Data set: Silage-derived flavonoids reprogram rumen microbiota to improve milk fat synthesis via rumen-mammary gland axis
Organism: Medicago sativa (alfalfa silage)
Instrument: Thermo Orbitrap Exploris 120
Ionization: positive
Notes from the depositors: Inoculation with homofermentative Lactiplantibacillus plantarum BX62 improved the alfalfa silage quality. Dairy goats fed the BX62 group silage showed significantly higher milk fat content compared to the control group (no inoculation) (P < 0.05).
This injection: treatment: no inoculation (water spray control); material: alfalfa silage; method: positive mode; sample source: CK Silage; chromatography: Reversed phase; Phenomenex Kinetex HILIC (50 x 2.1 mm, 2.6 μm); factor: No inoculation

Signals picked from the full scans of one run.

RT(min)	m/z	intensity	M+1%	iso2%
3.71	352.2459	2.8e6	-	-
3.71	155.1063	2.2e6	-	-
3.71	603.4248	2.1e6	37	-
3.71	505.3522	1.6e6	-	-
3.71	204.6060	1.3e6	-	-
3.72	213.1481	5.6e6	-	-
3.72	981.5009	5.4e6	41	19
3.72	813.4619	5.2e6	57	-
3.72	255.1952	2.9e6	-	-
3.72	265.2157	2.6e6	-	-
3.72	173.1168	2.3e6	-	-
3.72	711.3752	2.1e6	37	50
3.72	621.4350	2.1e6	35	-
3.72	263.1250	1.8e6	-	-
3.72	149.1322	1.8e6	-	-
3.72	351.1848	1.8e6	-	-
3.72	383.1512	1.8e6	-	-
3.72	657.4566	1.6e6	-	-
3.72	373.2770	1.5e6	-	-
3.72	351.1907	1.5e6	-	-
3.72	241.1429	1.3e6	-	-
3.72	695.4015	1.3e6	-	-
3.73	328.2475	4.1e6	17	-
3.73	303.2313	2.1e6	-	-
3.73	317.1381	1.8e6	-	-
3.73	371.1483	1.7e6	-	-
3.73	355.1538	1.6e6	-	-
3.73	426.3208	3.2e6	26	-
3.73	460.3258	2.5e6	30	-
3.73	335.2577	2.5e6	-	-
3.73	371.2407	2.3e6	-	-
3.73	432.2950	1.5e6	-	-
3.73	392.2057	1.3e6	-	-
3.74	244.2631	4.7e6	21	-
3.74	217.1583	4.1e6	-	-
3.74	915.4570	2.0e6	-	-
3.74	458.2906	1.6e6	-	-
3.74	247.2050	1.5e6	-	-
3.74	144.1380	1.5e6	-	-
3.74	277.2068	1.4e6	-	-
